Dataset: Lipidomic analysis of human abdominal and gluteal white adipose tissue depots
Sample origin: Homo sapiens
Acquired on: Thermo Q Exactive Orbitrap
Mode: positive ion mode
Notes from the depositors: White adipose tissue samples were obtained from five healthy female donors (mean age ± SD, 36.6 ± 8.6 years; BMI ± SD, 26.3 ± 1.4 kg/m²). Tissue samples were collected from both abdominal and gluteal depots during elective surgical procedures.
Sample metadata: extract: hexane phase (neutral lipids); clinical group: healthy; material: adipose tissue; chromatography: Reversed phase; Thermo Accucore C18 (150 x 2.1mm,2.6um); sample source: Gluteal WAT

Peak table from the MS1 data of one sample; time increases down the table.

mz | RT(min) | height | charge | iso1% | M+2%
919.8163 | 14.73 | 8.4e4 | - | - | -
307.1907 | 14.73 | 8.1e4 | - | - | -
709.8268 | 14.73 | 7.6e4 | - | - | -
815.6726 | 14.77 | 2.6e5 | 1 | 49 | -
884.7359 | 14.77 | 1.5e5 | - | - | -
436.8718 | 14.77 | 1.2e5 | - | - | -
429.2613 | 14.77 | 7.6e4 | - | - | -
703.5290 | 14.81 | 7.3e5 | 1 | 47 | -
889.6920 | 14.81 | 1.5e5 | - | - | -
799.6439 | 14.81 | 1.2e5 | - | - | -
765.6445 | 14.81 | 9.3e4 | - | - | -
454.2938 | 14.81 | 8.8e4 | - | - | -
677.5130 | 14.86 | 3.7e5 | 1 | 51 | -
508.5463 | 14.86 | 2.5e5 | - | - | -
784.6441 | 14.86 | 2.4e5 | - | - | -
789.6010 | 14.86 | 1.6e5 | - | - | -
863.6762 | 14.86 | 1.4e5 | - | - | -
308.2800 | 14.86 | 9.7e4 | - | - | -
452.2347 | 14.86 | 8.0e4 | - | - | -
299.1106 | 14.90 | 2.4e5 | - | - | -
763.5866 | 14.90 | 2.0e5 | - | - | -
417.3463 | 14.90 | 1.0e5 | - | - | -
391.1078 | 14.90 | 8.9e4 | - | - | -
654.6170 | 14.95 | 1.2e6 | 1 | 48 | -
839.6745 | 14.95 | 1.0e6 | - | - | -
638.6570 | 14.95 | 5.4e5 | 1 | 46 | -
583.8802 | 14.95 | 1.7e5 | - | - | -
424.8979 | 14.95 | 1.0e5 | - | - | -
634.6145 | 14.99 | 3.0e5 | - | - | -
855.6474 | 14.99 | 1.6e5 | - | - | -
281.1747 | 14.99 | 1.2e5 | - | - | -
922.7718 | 14.99 | 1.1e5 | - | - | -
808.7035 | 15.04 | 6.5e5 | 1 | 55 | -
813.6586 | 15.04 | 5.5e5 | 1 | 61 | -
915.7070 | 15.04 | 1.4e5 | - | - | -
288.2537 | 15.04 | 9.0e4 | - | - | -
289.2741 | 15.04 | 8.2e4 | - | - | -
729.5449 | 15.08 | 1.3e6 | 1 | 45 | 17
834.7195 | 15.08 | 1.1e6 | 1 | 57 | -
840.6781 | 15.08 | 5.9e5 | - | - | -
